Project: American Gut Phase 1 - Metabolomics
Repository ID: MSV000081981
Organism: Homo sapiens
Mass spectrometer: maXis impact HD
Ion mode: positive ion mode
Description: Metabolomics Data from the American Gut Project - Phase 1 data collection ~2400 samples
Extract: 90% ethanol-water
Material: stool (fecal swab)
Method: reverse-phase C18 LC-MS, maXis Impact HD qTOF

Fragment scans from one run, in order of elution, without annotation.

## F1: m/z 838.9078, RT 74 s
5 to 25%: 560.910 374.987 558.867 548.051 804.864 451.823 603.915 500.871 502.828 693.978 435.002 458.871 542.877 520.838 166.868
over 25%: 602.913 821.888 528.873 803.876 822.890 449.019 411.834

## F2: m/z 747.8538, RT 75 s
5 to 25%: 374.980 529.875 454.832 578.932 501.890 486.867 426.842 510.867 427.855 666.031 369.850 273.934 275.957 313.954 530.874 303.945 159.019
over 25%: 528.874 747.847 729.837 300.943 656.780

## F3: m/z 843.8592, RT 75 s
up to 5%: 529.877 548.054 411.826 558.849 603.916 803.871 804.889 301.931 516.873 821.882 576.866 693.980
5 to 25%: 841.366 528.874 502.823 520.836 841.867 542.887 449.017
over 25%: 843.871 840.860 602.912

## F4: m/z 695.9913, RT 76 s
5 to 25%: 340.149 563.916 654.978 450.027 324.128 675.962 176.032 569.088 434.995 605.932 285.938 467.050
over 25%: 695.993 653.982 562.918 323.124 527.078 604.928 677.983 249.086 374.985 466.047

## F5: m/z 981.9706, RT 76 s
5 to 25%: 560.904 528.878 374.993 823.909 840.862 431.002 312.934 841.866 501.894 730.838 652.798 466.035 604.892 459.010 804.908 821.986 626.783
over 25%: 821.888 803.882 449.018 542.888 656.801

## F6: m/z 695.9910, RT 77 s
5 to 25%: 374.984 466.046 324.128 654.979 176.033 675.964 528.077 340.151 678.985 435.004 569.089 605.922 500.875 471.849
over 25%: 695.992 653.978 562.915 323.124 527.077 604.928 249.085 677.984

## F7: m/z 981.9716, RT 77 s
5 to 25%: 822.903 560.901 449.025 501.886 652.968 374.978 500.877 656.783 301.925 602.907 777.919 626.773 434.998 821.779 841.872 469.838 804.881 575.934 413.807 576.924
over 25%: 821.892 803.882

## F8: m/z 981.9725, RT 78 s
5 to 25%: 822.900 374.985 500.875 804.879 656.787 575.921 626.773 652.977 387.835 299.952 362.971 730.814 435.015 560.900 407.007 840.856 843.865 449.023 652.797
over 25%: 821.884 803.883 602.910

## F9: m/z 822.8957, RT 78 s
5 to 25%: 500.880 804.879 602.912 730.825 449.021 822.890 652.973 626.776 560.902 528.874 656.784 542.890 779.877 301.930 591.943 575.924 357.957 451.827 501.887 639.758
over 25%: 803.878 374.983

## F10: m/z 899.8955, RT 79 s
5 to 25%: 528.877 693.973 484.816 848.846 576.884 411.836 501.885 603.909 467.792 602.919 520.836 558.864 803.865 602.873 503.807 877.916 593.637 212.054 431.023
over 25%: 840.866 841.370 374.979

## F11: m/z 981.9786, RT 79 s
5 to 25%: 528.874 822.884 602.911 626.771 560.908 591.947 803.818 500.876 652.788 730.862 840.872 652.973 593.957 339.956 356.976 640.803 804.881
over 25%: 821.890 803.877 374.981 449.022 542.893

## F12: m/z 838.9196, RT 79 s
5 to 25%: 576.861 560.901 626.772 656.775 558.853 822.910 520.840 449.016 484.818 431.007 502.830 466.804 776.905 466.047 500.877 451.821
over 25%: 821.880 602.914 803.874 374.980 528.868 411.837

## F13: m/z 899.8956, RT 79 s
5 to 25%: 602.913 877.910 859.864 277.120 166.866 502.830 566.089 603.093 821.907 848.845 411.831 474.944 777.896 321.103 576.855 509.802 466.806 533.828 542.892
over 25%: 840.860 841.373 841.857

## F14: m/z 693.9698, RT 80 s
5 to 25%: 374.979 176.034 402.977 467.047 563.912 461.869 530.895 340.150 443.838 250.091 309.106 313.937
over 25%: 562.916 323.123 653.982 677.983 249.088 527.066 604.931 435.010 466.045 398.845

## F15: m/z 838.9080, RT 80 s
5 to 25%: 822.884 558.850 301.931 520.838 626.778 804.891 575.925 560.905 542.892 411.828 656.787 730.817 451.826 603.916
over 25%: 821.887 602.910 803.875 528.876 374.984 500.878 548.055 449.018

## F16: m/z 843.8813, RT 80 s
up to 5%: 558.843 449.019 485.804 804.869 822.890 520.825 542.904 548.050 575.920 560.834
5 to 25%: 528.875 321.103 603.919 841.857 693.970 411.829 484.815 803.878
over 25%: 843.870 840.863 602.906 841.370

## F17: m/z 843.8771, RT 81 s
up to 5%: 558.859 693.971 542.885 548.052 822.897 603.922 842.364 566.060 374.989 520.843 449.015 322.113 804.879 823.915 694.975
5 to 25%: 841.369 602.912 528.875 841.871 803.875
over 25%: 843.871 840.862

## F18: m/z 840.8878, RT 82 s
5 to 25%: 822.897 449.018 560.903 529.869 411.836 413.811 484.815 357.960 321.103 652.970 730.827 548.062 575.932 485.809 693.991 804.884 500.869
over 25%: 821.883 803.878 528.872 602.914 374.982

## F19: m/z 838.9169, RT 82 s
5 to 25%: 500.878 656.786 374.983 449.020 576.861 548.051 321.103 730.830 542.887 558.851 520.834 652.973 560.900 693.986 626.782 411.832 301.930
over 25%: 821.888 803.881 528.875 602.912 822.898

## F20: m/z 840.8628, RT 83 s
up to 5%: 484.806 375.976 693.978 548.053 410.829 804.893
5 to 25%: 528.875 602.910 822.898 449.018 374.985 500.874 730.834 411.833 542.892 558.851 603.916 576.873 575.919
over 25%: 840.862 821.888 803.870

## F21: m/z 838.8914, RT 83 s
5 to 25%: 542.891 822.886 411.836 626.780 804.882 575.934 576.856 603.917 484.821 615.758 357.953 321.109 548.049 619.943 501.876
over 25%: 821.882 803.878 528.874 602.909 500.876 374.982 449.020

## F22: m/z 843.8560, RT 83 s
up to 5%: 548.060 576.859 804.889 411.835 693.996 229.059 500.880 822.886 502.827 566.056 484.819
5 to 25%: 841.367 602.911 528.880 803.874 558.853 841.858 821.888 542.890 626.782
over 25%: 843.868 840.864

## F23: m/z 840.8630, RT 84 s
up to 5%: 566.064 301.930
5 to 25%: 528.876 822.897 500.880 449.018 804.876 374.987 576.865 411.830 558.858 501.892 560.904 484.841 520.841 548.053 542.895 656.798
over 25%: 840.862 821.887 803.880 602.912

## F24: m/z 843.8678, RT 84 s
up to 5%: 449.019 748.916 626.774 822.881 804.881 431.015 284.929
5 to 25%: 528.870 841.867 548.048 803.869 558.853 542.894 821.895 603.911 484.819 566.058 693.977
over 25%: 843.869 840.861 841.365 602.910

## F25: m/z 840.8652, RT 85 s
up to 5%: 558.855 776.909 656.799 560.895 510.857
5 to 25%: 528.873 803.878 374.981 822.888 626.774 449.018 542.887 411.830 502.822 500.881 603.912 484.812 516.844 804.885
over 25%: 840.863 821.884 602.914

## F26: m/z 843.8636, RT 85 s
up to 5%: 510.867 603.916 821.890 693.979 426.845 484.807 355.846 449.027 842.362 560.914
5 to 25%: 841.361 602.914 528.872 841.863 576.869 803.877 411.828 520.834 374.986 548.065
over 25%: 843.867 840.862

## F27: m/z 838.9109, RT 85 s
5 to 25%: 321.111 548.049 652.795 500.880 374.983 576.867 301.931 656.792 431.005 558.861 273.933 804.882 730.826 423.800
over 25%: 821.891 602.914 803.877 449.019 528.875 542.888 822.889 411.833

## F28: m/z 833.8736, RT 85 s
5 to 25%: 374.980 804.878 501.895 656.776 449.022 626.768 639.760 313.961 389.948 312.937 300.949 273.934 344.971 357.957 413.802 451.822
over 25%: 803.871 821.888 602.925 730.829 575.923 500.872

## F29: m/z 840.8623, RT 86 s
up to 5%: 484.819 575.932
5 to 25%: 528.875 449.018 822.888 603.916 542.895 576.865 804.876 374.982 500.882 558.861 520.843 321.107 619.931 693.977 656.794 503.809
over 25%: 840.862 821.887 602.912 803.880

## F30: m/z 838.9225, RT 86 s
5 to 25%: 542.884 804.874 301.931 500.879 558.852 822.885 321.106 626.776 560.893 357.959 823.906 411.835 656.789 652.966 413.809 730.817
over 25%: 821.884 602.912 803.882 374.984 528.875 449.017

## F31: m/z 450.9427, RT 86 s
up to 5%: 400.888
5 to 25%: 166.864 301.922 439.922 310.930 280.921 384.474 257.939 321.111 130.015 329.948 448.423 375.973 148.023 171.057 366.958 98.976 292.912 293.949 246.980
over 25%: 439.427 430.421

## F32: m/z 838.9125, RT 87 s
5 to 25%: 411.835 542.889 451.827 576.868 500.880 560.898 558.852 321.107 656.779 501.886 548.054 639.764 301.933 466.042
over 25%: 821.888 602.908 803.877 528.875 374.983 449.021 822.895 626.778

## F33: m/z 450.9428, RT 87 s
up to 5%: 187.049 246.972 411.418 338.653 112.991 411.830 134.993
5 to 25%: 439.926 430.414 430.917 301.926 366.962 166.865 98.974 440.424 130.016 204.064 310.931 292.922 338.948 92.071
over 25%: 439.427

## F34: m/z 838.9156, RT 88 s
5 to 25%: 822.890 558.850 411.830 500.887 560.901 542.890 804.896 321.107 502.827 656.780 626.772 449.022 451.824 501.887 576.865 639.758 548.046
over 25%: 821.888 602.908 803.880 374.981 528.877

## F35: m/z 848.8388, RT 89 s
5 to 25%: 500.865 749.899 374.976 321.109 411.832 518.957 329.957 575.924 429.026 602.909 804.891 542.895 449.006 725.902 258.961 471.848 301.084
over 25%: 844.877 845.864 821.878 748.893 803.867

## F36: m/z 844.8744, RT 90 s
5 to 25%: 803.881 576.862 449.020 411.834 558.854 693.974 542.897 520.838 603.915 821.889 748.914 842.367 357.958 529.883 374.985 503.841
over 25%: 840.860 841.363 844.868 841.868 528.875 602.912

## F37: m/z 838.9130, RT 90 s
5 to 25%: 500.879 822.886 449.022 374.984 301.927 804.883 656.788 558.855 411.837 560.906 548.049 576.865 501.888 639.764 510.868 321.110 516.878 730.826
over 25%: 821.886 803.876 602.916 528.878

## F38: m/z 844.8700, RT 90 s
5 to 25%: 803.878 748.903 542.894 566.062 558.860 842.365 540.852 411.837 510.859 449.022 821.881 301.928 374.987 576.864 502.824 284.924
over 25%: 840.864 841.365 602.910 844.875 528.875 841.853

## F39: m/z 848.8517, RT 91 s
5 to 25%: 528.876 626.772 602.913 621.013 301.928 384.845 846.880 366.045 439.924 357.959 484.861 603.914 402.970 774.826 230.073
over 25%: 844.876 845.875 803.885 848.853 821.897 748.901 821.861

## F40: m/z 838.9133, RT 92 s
5 to 25%: 374.984 804.877 500.880 548.048 449.021 560.895 576.863 520.840 529.877 484.813 591.950 558.855 656.782 626.781 502.827 411.835 413.811
over 25%: 821.885 602.910 803.880 528.874 822.895

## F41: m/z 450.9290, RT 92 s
up to 5%: 431.433 439.364 92.072 116.070 302.929 232.021 440.418
5 to 25%: 439.925 430.423 148.026 301.924 375.968 98.975 130.016 166.868 321.109 310.932
over 25%: 439.427

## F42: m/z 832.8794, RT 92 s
5 to 25%: 374.985 560.901 591.948 469.847 626.769 542.890 804.874 257.937 413.815 603.915 273.934 398.858 652.992 699.923 822.907
over 25%: 803.875 602.910 821.890 656.792 449.016 500.882 528.876

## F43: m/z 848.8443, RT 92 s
5 to 25%: 656.785 845.878 620.986 603.912 602.885 463.068 528.871 602.925 822.918 449.034 804.866 305.015 542.891 652.800 500.879 374.986 568.085
over 25%: 844.875 748.909 821.882 803.875 848.844

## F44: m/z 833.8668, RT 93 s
5 to 25%: 449.020 500.888 560.910 575.921 451.821 403.012 626.788 656.781 804.873 509.731 730.817 321.107 542.910 543.886 273.936 542.876
over 25%: 821.889 803.881 374.983 602.920 301.931 528.870

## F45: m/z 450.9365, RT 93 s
up to 5%: 321.104 98.974 347.954 210.897 319.924 275.938 430.924 116.069 322.103 375.970 411.834 338.950
5 to 25%: 430.423 301.924 439.927 130.016 310.927 448.433 92.071 166.865
over 25%: 439.427

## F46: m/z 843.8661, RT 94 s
up to 5%: 804.883 502.826 576.863 603.917 822.886 821.888 542.895 693.981 374.980
5 to 25%: 602.912 841.868 528.871 558.860 803.879 548.049 411.827 520.841
over 25%: 843.870 840.864 841.366

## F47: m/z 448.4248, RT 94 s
5 to 25%: 166.866 430.418 301.924 310.928 439.934 246.976 418.975 131.002 272.009 116.072 329.952 273.914 130.018 415.436 202.205 330.898 120.005 439.322 292.914 410.932 211.951
over 25%: 439.428

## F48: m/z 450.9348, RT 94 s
up to 5%: 338.948 450.939 280.924 440.422 246.981 257.928 98.975 321.111 166.866
5 to 25%: 430.421 430.924 301.924 130.017 448.436 375.974 441.426 310.939 116.070
over 25%: 439.426 439.930

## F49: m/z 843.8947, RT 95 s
up to 5%: 693.970 449.012 500.879 842.375 804.887
5 to 25%: 602.908 528.881 841.865 542.894 411.829 374.978 548.052 466.802 520.846 603.919 484.811 510.875 821.878 558.856 502.821
over 25%: 840.864 841.361

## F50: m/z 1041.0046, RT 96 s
5 to 25%: 449.022 602.908 374.973 500.884 529.884 202.109 203.088 626.771 188.039 587.861 131.077 107.000 289.935 603.929 248.072 478.026 444.191 350.972 242.947
over 25%: 220.117 821.886 803.902

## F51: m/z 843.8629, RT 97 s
up to 5%: 693.974 510.866 529.871 502.830 355.847 821.893 484.810 566.069
5 to 25%: 841.865 528.876 558.853 520.837 576.867 803.889 542.892 455.828 603.919 548.049
over 25%: 843.872 840.866 841.362 602.910

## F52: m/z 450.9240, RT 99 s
up to 5%: 448.010 92.071
5 to 25%: 430.419 301.920 98.974 375.968 310.927 439.926 130.018 366.959 246.972 283.925 116.986 292.916 192.024 302.983 166.038 281.913 174.010 440.940
over 25%: 439.425 166.866

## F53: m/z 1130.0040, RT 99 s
5 to 25%: 602.911 264.098 374.982 821.884 803.866 822.891 311.131 311.070 136.086 288.043 325.082 449.011 528.878 320.942 730.816 305.169 501.881 652.992 242.137 313.179
over 25%: 309.118 151.087

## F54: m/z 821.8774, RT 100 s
5 to 25%: 449.020 500.880 804.880 602.911 730.824 560.901 626.776 528.876 542.890 656.787 301.931 652.972 779.877 451.827 591.943 501.885 357.957 575.924 431.010
over 25%: 803.877 821.888 374.983

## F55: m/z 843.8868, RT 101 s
up to 5%: 403.012 321.107 516.874 449.031 728.801
5 to 25%: 528.876 693.975 841.864 529.880 576.864 374.986 548.052 411.826 484.817 558.861 520.836 803.873 821.879 542.888
over 25%: 840.863 602.914 841.365

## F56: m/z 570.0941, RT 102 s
5 to 25%: 277.076 529.087 340.143 430.419 552.075 479.022 439.423 317.963 368.141 438.026 419.009 200.028 324.125 510.059 273.935 443.184 205.091
over 25%: 528.083 437.023 442.181 570.094 249.084

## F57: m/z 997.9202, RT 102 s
5 to 25%: 560.898 602.913 528.877 652.973 822.912 449.019 743.863 543.897 730.826 804.934 498.858 979.950 804.880 591.943 603.930 466.051 843.868 978.844 805.909
over 25%: 821.883 803.875 374.978

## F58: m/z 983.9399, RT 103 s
5 to 25%: 449.020 656.787 730.831 639.756 374.984 822.891 560.911 602.923 561.898 261.072 603.909 500.888 626.784 528.879 575.917 804.895 842.386 310.849 236.044 652.997
over 25%: 821.889 803.874

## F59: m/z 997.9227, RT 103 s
5 to 25%: 528.881 374.982 626.781 321.107 560.900 656.791 466.050 779.874 529.889 652.975 804.888 92.074 274.922 591.948 466.800 500.868 204.094
over 25%: 821.890 803.888 449.024 822.872 602.912

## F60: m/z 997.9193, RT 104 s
up to 5%: 779.889 821.808 349.975
5 to 25%: 656.793 822.885 652.992 528.881 449.020 500.880 602.913 542.894 575.926 804.881 823.892 453.957 560.886 544.100 730.819 579.727
over 25%: 821.885 803.878 374.986

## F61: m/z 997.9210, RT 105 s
up to 5%: 528.871 575.912 321.111 397.820 416.993
5 to 25%: 602.913 374.984 730.821 542.894 626.776 821.818 560.900 656.783 500.884 449.020 823.896 639.758 357.946 603.919
over 25%: 821.890 822.885 803.873

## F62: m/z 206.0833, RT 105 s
5 to 25%: 87.026 188.077 104.051 187.953 142.058 143.076 75.061 133.029 143.048 188.037 160.077 143.997
over 25%: 206.084

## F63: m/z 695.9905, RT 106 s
5 to 25%: 530.891 500.878 375.993 374.981 435.008 466.049 340.155 678.985 323.121 450.028 417.001 386.987 526.902 477.010 277.117 467.051 361.964 617.954
over 25%: 677.981 695.997 249.083 402.979
